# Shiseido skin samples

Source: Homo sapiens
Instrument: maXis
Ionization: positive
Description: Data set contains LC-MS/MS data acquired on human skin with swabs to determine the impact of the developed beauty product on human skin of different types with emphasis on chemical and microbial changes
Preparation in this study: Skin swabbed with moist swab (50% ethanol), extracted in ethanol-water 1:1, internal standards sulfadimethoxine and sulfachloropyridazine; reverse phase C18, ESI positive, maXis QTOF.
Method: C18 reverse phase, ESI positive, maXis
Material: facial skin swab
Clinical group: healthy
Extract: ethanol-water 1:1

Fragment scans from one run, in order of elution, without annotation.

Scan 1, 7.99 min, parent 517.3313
(133.085 17); (231.104 14); (309.275 67); (309.363 18); (311.287 27); (312.257 15); (352.758 13); (357.817 14); (454.396 16); (456.707 15); (506.332 18); (514.862 18); (515.378 13); (517.334 100)

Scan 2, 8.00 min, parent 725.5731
(131.106 100); (145.122 14); (149.119 28); (166.126 13); (187.173 14); (203.163 76); (275.218 65); (347.278 32); (348.293 21); (419.339 26); (421.350 15); (491.392 34); (563.458 14); (725.576 58)

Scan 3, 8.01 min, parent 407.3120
(137.057 9); (142.046 9); (145.098 10); (161.098 11); (189.167 13); (196.955 8); (300.890 7); (312.961 8); (349.176 11); (353.224 8); (373.156 9); (390.341 10); (390.828 12); (407.314 100)

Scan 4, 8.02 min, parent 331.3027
(117.073 6); (117.093 3); (143.090 11); (162.903 8); (182.124 6); (259.873 10); (274.124 7); (290.832 7); (312.305 7); (313.287 23); (314.298 9); (329.226 6); (331.303 100)

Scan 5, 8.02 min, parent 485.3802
(202.861 22); (230.991 15); (277.886 17); (285.027 15); (311.293 11); (313.265 23); (418.803 19); (453.354 17); (462.667 10); (482.373 17); (483.311 21); (483.368 50); (485.374 100)

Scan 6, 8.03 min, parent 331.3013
(77.005 23); (89.064 19); (113.079 12); (116.972 13); (117.096 12); (151.098 14); (162.907 14); (202.872 20); (256.220 11); (264.886 7); (296.034 16); (313.283 11); (331.300 100)

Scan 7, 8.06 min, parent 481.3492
(209.115 2); (211.898 2); (239.150 2); (285.232 2); (336.183 2); (337.117 2); (404.747 2); (439.316 1); (478.232 1); (479.341 4); (481.351 100)

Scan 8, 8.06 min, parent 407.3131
(140.033 9); (201.092 15); (238.896 5); (324.920 14); (347.283 12); (351.037 6); (359.220 10); (370.838 11); (372.726 7); (390.400 8); (405.267 8); (405.304 14); (407.310 100)

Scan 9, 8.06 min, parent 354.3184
(117.074 100); (124.094 49); (131.087 5); (203.022 52); (230.063 35); (313.292 69); (331.299 71); (335.201 30); (354.318 79)

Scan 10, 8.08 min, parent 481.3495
(122.085 3); (167.068 1); (201.130 3); (205.046 2); (275.916 3); (286.086 3); (403.258 2); (411.213 2); (439.292 2); (462.345 1); (474.692 1); (478.308 2); (479.332 2); (481.349 100)

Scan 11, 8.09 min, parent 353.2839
(121.118 11); (139.148 20); (189.165 13); (237.992 26); (240.921 31); (252.080 17); (329.889 25); (331.301 100); (349.312 17); (351.254 23); (351.288 81); (351.336 23); (353.281 54)

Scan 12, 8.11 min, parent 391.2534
(176.983 26); (189.021 27); (195.127 28); (204.103 29); (217.041 26); (240.129 33); (274.158 34); (274.177 35); (275.163 55); (291.087 25); (310.190 100); (312.178 30); (319.700 41); (391.255 66)

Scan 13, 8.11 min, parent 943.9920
(177.161 11); (253.124 9); (429.109 14); (549.371 13); (569.439 9); (747.548 39); (747.763 8); (748.557 16); (749.407 10); (792.537 9); (887.452 8); (889.565 8); (941.585 8); (943.990 100)

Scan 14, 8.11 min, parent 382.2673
(147.033 31); (175.093 25); (201.112 36); (229.153 33); (257.162 31); (269.049 27); (298.222 28); (316.203 28); (346.242 41); (346.733 60); (347.174 35); (349.187 23); (363.202 23); (382.262 100)

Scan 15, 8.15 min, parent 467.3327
(125.099 6); (158.962 8); (212.094 9); (253.103 2); (284.274 6); (353.273 7); (412.744 4); (423.318 4); (424.334 7); (427.897 5); (442.334 9); (465.308 3); (465.348 6); (467.332 100)

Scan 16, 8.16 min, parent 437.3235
(158.965 11); (375.196 14); (385.803 12); (393.993 23); (435.305 11); (437.326 100)

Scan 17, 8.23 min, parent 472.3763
(138.908 8); (184.139 9); (191.146 10); (196.131 8); (197.113 6); (204.183 4); (236.165 4); (264.192 6); (284.812 8); (391.120 6); (429.286 6); (454.377 6); (470.429 7); (472.382 100)

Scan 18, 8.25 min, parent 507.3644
(203.149 6); (311.255 5); (313.277 6); (341.168 7); (357.143 6); (374.726 6); (408.775 3); (409.313 2); (439.337 5); (439.792 3); (500.059 4); (505.342 5); (507.364 100)

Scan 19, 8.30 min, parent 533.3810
(175.134 5); (182.892 4); (252.139 4); (339.157 4); (339.287 6); (364.243 4); (421.330 3); (470.340 6); (484.725 4); (489.353 6); (531.133 5); (531.448 6); (531.846 7); (533.379 100)

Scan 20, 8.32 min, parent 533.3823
(93.067 13); (251.122 9); (269.240 10); (300.801 8); (301.206 9); (331.011 15); (351.947 8); (370.731 10); (385.345 8); (393.300 8); (427.733 9); (464.359 12); (531.503 9); (533.380 100)

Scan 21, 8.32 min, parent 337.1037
(212.051 18); (301.978 4); (319.197 13); (337.105 100)

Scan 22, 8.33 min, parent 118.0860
(114.956 23); (118.085 100)

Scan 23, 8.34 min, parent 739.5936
(133.082 32); (145.121 100); (149.030 31); (161.032 28); (163.131 41); (217.180 46); (289.243 37); (307.241 37); (361.291 46); (361.318 36); (433.341 29); (505.415 66); (736.982 31); (739.586 47)

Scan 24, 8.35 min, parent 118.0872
(118.085 100); (118.154 5); (118.234 3)

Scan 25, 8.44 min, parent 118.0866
(106.014 21); (115.043 7); (118.087 100)

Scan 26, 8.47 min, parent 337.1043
(181.012 18); (184.170 20); (218.938 19); (225.108 4); (335.163 20); (337.105 100)

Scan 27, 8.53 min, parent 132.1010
(86.097 19); (86.119 13); (92.009 22); (109.019 26); (113.962 9); (115.960 36); (117.959 13); (132.100 100)

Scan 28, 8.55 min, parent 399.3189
(97.064 29); (98.069 35); (135.121 45); (138.088 31); (145.123 100); (165.137 73); (185.155 34); (199.173 33); (266.082 29); (297.834 51); (307.247 35); (307.294 30); (308.250 36); (356.844 36)

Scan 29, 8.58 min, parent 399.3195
(87.076 62); (101.056 68); (125.094 60); (127.112 60); (129.111 71); (131.105 84); (145.111 65); (187.172 79); (203.175 65); (257.212 100); (276.234 57); (295.241 57); (353.135 59); (386.223 63)

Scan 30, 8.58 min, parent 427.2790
(111.119 54); (157.107 65); (183.078 64); (242.916 57); (275.080 59); (289.089 71); (289.165 62); (291.101 97); (303.266 54); (311.689 61); (349.166 72); (397.243 54); (425.279 72); (425.356 100)

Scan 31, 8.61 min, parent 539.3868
(175.042 37); (200.914 22); (236.922 31); (281.294 44); (282.282 44); (283.275 20); (300.318 19); (324.069 35); (401.205 24); (489.411 20); (490.290 36); (537.414 25); (537.557 23); (539.392 100)

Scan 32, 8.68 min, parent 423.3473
(190.900 5); (300.887 4); (316.139 6); (395.189 7); (399.118 6); (403.121 4); (406.309 8); (408.339 4); (408.381 8); (421.312 10); (421.803 17); (423.349 100)

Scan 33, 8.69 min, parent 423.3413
(101.056 7); (173.131 2); (189.031 7); (265.062 7); (282.816 8); (342.215 8); (408.814 6); (421.225 7); (421.297 6); (421.337 9); (421.799 24); (423.346 100)

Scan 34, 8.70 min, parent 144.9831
(121.967 100); (123.965 11); (138.088 16); (144.980 61)

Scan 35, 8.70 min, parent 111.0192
(92.950 91); (97.007 100)

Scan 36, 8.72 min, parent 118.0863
(117.152 5); (117.956 15); (118.086 100); (118.126 32)

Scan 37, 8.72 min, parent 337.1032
(139.049 10); (184.884 9); (281.884 11); (308.861 10); (335.221 8); (337.106 100)

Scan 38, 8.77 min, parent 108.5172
(108.083 100)

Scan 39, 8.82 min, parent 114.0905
(97.064 12); (114.090 100)

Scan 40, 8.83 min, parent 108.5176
(98.333 86); (100.511 100); (108.516 18)

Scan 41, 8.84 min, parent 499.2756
(190.907 9); (236.196 9); (236.831 9); (243.845 8); (268.826 9); (270.311 9); (283.263 12); (284.816 10); (299.028 8); (330.025 7); (331.908 8); (483.361 9); (497.388 11); (499.277 100)

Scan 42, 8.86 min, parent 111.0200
(101.511 100)

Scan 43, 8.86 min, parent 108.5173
(98.009 100)

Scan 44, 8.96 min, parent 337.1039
(173.079 19); (178.997 17); (189.129 21); (208.911 19); (216.113 16); (299.200 19); (335.165 11); (335.267 12); (337.104 100)

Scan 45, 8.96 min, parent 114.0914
(102.507 13); (114.092 100)

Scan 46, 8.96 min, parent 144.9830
(103.955 10); (121.965 86); (121.992 9); (122.968 30); (131.964 14); (144.981 100)

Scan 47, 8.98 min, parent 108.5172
(99.514 100)

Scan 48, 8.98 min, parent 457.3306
(129.055 8); (188.031 11); (190.907 5); (202.993 8); (240.915 7); (258.171 7); (290.905 9); (321.132 8); (330.242 6); (345.273 6); (383.263 15); (453.880 4); (457.328 100)

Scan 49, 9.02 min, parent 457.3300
(95.045 11); (109.092 7); (136.070 10); (278.873 8); (283.053 8); (291.136 7); (316.213 6); (329.230 14); (361.302 6); (413.249 6); (413.779 7); (451.702 5); (455.328 12); (457.336 100)

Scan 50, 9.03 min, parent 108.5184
(108.059 51); (108.081 100)

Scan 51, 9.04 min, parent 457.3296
(81.034 9); (208.916 7); (228.227 8); (235.106 6); (327.240 5); (329.229 7); (338.812 9); (339.290 7); (343.770 5); (369.249 8); (394.962 14); (435.158 5); (455.184 5); (457.332 100)

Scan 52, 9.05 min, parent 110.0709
(109.073 32); (110.071 100)

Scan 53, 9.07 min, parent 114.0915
(114.054 11); (114.089 100); (114.334 3)

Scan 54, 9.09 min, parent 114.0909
(114.026 10); (114.066 12); (114.091 100); (114.469 3)

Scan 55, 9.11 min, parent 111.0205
(97.008 100)

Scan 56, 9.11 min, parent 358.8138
(153.098 21); (190.899 100); (208.909 33); (209.918 34); (298.982 37); (357.196 39); (357.225 42)

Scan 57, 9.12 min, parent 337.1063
(107.967 18); (121.100 18); (264.198 16); (291.224 12); (335.168 11); (337.106 100)

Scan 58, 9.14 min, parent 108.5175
(94.058 100)

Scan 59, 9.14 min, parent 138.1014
(135.057 15); (138.102 100)

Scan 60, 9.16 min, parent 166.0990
(124.089 57); (125.083 32); (126.077 48); (149.080 100)

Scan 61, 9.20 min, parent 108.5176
(99.513 100)

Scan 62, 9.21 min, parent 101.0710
(100.075 11); (101.072 100)

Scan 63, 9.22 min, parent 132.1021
(86.097 69); (115.963 63); (116.975 49); (132.099 100)

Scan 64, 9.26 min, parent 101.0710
(99.805 3); (101.071 100)

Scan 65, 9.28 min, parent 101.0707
(100.956 24); (101.071 100)

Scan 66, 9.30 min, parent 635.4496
(117.091 100); (118.094 35); (139.060 41); (201.104 37); (216.167 34); (249.063 34); (284.185 34); (337.967 32); (534.844 42); (574.403 51); (607.390 67); (631.968 43); (632.930 57); (635.447 73)

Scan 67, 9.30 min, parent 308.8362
(126.064 91); (138.902 100); (189.999 64); (190.904 90); (205.197 45); (252.835 85)

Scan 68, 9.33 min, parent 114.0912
(88.935 9); (114.092 100)

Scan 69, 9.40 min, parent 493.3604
(163.133 12); (213.017 13); (258.102 8); (274.212 11); (275.236 10); (298.244 10); (326.861 11); (384.279 14); (384.413 11); (471.328 7); (472.342 10); (477.413 9); (490.251 15); (493.355 100)

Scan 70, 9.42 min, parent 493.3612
(111.120 8); (127.109 10); (132.992 7); (157.087 10); (190.904 6); (240.923 6); (258.887 8); (324.150 12); (329.242 12); (383.273 7); (401.308 7); (419.246 7); (460.337 6); (493.358 100)

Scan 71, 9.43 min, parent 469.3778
(217.179 14); (237.109 14); (288.167 15); (303.153 17); (312.968 7); (337.223 14); (361.288 8); (377.982 19); (467.411 17); (469.378 100)

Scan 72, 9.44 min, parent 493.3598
(158.965 10); (175.034 6); (176.975 8); (206.880 7); (249.048 6); (257.187 7); (280.098 7); (329.251 6); (347.970 7); (359.202 6); (453.163 7); (473.353 11); (478.222 7); (493.357 100)

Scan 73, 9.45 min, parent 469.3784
(185.894 35); (232.151 14); (246.102 28); (305.178 40); (338.916 50); (379.304 35); (450.283 29); (469.381 100)

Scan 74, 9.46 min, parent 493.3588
(146.911 5); (158.963 12); (190.899 5); (257.173 7); (289.240 11); (301.837 4); (327.887 5); (371.220 5); (389.876 6); (423.298 3); (440.743 6); (471.343 6); (474.354 9); (493.361 100)

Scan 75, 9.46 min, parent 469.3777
(158.965 11); (217.187 7); (244.138 8); (283.168 7); (288.195 11); (289.906 8); (298.958 7); (299.108 8); (304.831 7); (361.276 14); (379.320 10); (397.187 6); (467.372 13); (469.376 100)

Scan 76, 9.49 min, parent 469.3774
(132.985 9); (179.113 21); (244.985 14); (287.173 28); (289.768 6); (318.779 15); (334.840 26); (345.791 13); (446.066 13); (462.277 16); (469.383 100)

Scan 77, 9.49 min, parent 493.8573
(98.918 30); (256.057 23); (261.108 34); (276.803 24); (279.928 28); (327.217 23); (365.135 20); (365.158 25); (383.273 34); (385.075 19); (396.162 20); (414.334 28); (466.997 29); (493.854 100)

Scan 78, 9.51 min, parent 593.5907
(108.986 22); (166.090 17); (255.164 16); (262.992 19); (310.315 100); (311.307 28); (327.351 23); (355.075 15); (373.216 17); (489.290 13); (496.745 17); (590.470 14); (591.436 15); (593.596 74)

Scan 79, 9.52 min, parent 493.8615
(158.961 40); (174.989 13); (221.174 19); (251.202 13); (275.176 9); (317.098 17); (327.259 18); (401.290 20); (445.726 13); (473.788 14); (475.405 12); (491.413 16); (492.300 26); (493.859 100)

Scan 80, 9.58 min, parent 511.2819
(142.938 100); (160.947 17); (161.029 5); (184.122 17); (208.043 20); (282.093 21); (324.803 14); (466.788 15); (469.376 21); (496.389 9); (500.508 10); (509.424 13); (511.286 45)

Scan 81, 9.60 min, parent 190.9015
(121.074 34); (132.989 76); (149.083 60); (150.115 100); (151.945 57); (174.100 37); (178.905 40); (190.898 48)

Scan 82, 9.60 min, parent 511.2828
(133.086 11); (142.938 100); (153.131 13); (160.951 25); (169.033 10); (236.020 9); (265.193 8); (436.369 11); (443.112 10); (465.785 14); (469.375 11); (502.810 12); (509.282 11); (511.281 17)

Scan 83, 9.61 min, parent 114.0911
(113.106 18); (114.064 20); (114.091 100); (114.114 4)

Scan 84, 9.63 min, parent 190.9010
(164.102 70); (173.080 100); (190.900 81)

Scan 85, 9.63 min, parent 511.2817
(142.939 100); (142.974 9); (143.936 5); (149.138 7); (160.949 28); (162.101 5); (175.144 5); (224.144 9); (274.176 4); (298.931 6); (469.366 14); (490.800 6); (505.973 4); (511.281 30)

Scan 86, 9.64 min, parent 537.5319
(215.183 17); (239.092 14); (254.251 14); (281.299 23); (282.278 100); (282.324 23); (283.247 21); (283.275 36); (299.313 26); (300.312 18); (337.198 16); (373.221 14); (521.750 16); (537.534 78)

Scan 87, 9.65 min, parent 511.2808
(142.940 100); (160.956 13); (207.086 7); (309.135 8); (346.923 8); (445.021 7); (445.155 6); (454.074 6); (465.797 6); (467.962 7); (469.377 7); (508.477 6); (509.494 6); (511.284 26)

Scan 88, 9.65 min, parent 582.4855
(164.922 26); (166.090 12); (212.934 11); (216.926 10); (248.849 12); (252.058 9); (252.225 10); (264.926 10); (335.201 12); (335.277 15); (364.295 8); (397.379 9); (523.272 8); (582.493 100)

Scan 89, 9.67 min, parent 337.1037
(80.950 11); (99.081 12); (132.994 10); (146.072 9); (172.035 10); (190.895 8); (208.933 7); (296.337 6); (300.875 8); (319.281 2); (321.276 8); (335.110 9); (337.106 100)

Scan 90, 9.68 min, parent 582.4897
(123.116 19); (164.918 25); (190.969 18); (248.864 17); (266.211 18); (267.235 26); (298.266 30); (303.961 13); (315.156 16); (349.199 22); (369.345 16); (483.982 17); (563.418 13); (582.489 100)

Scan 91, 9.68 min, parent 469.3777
(216.918 9); (240.967 11); (243.945 7); (264.994 8); (299.138 6); (357.991 9); (469.380 100)
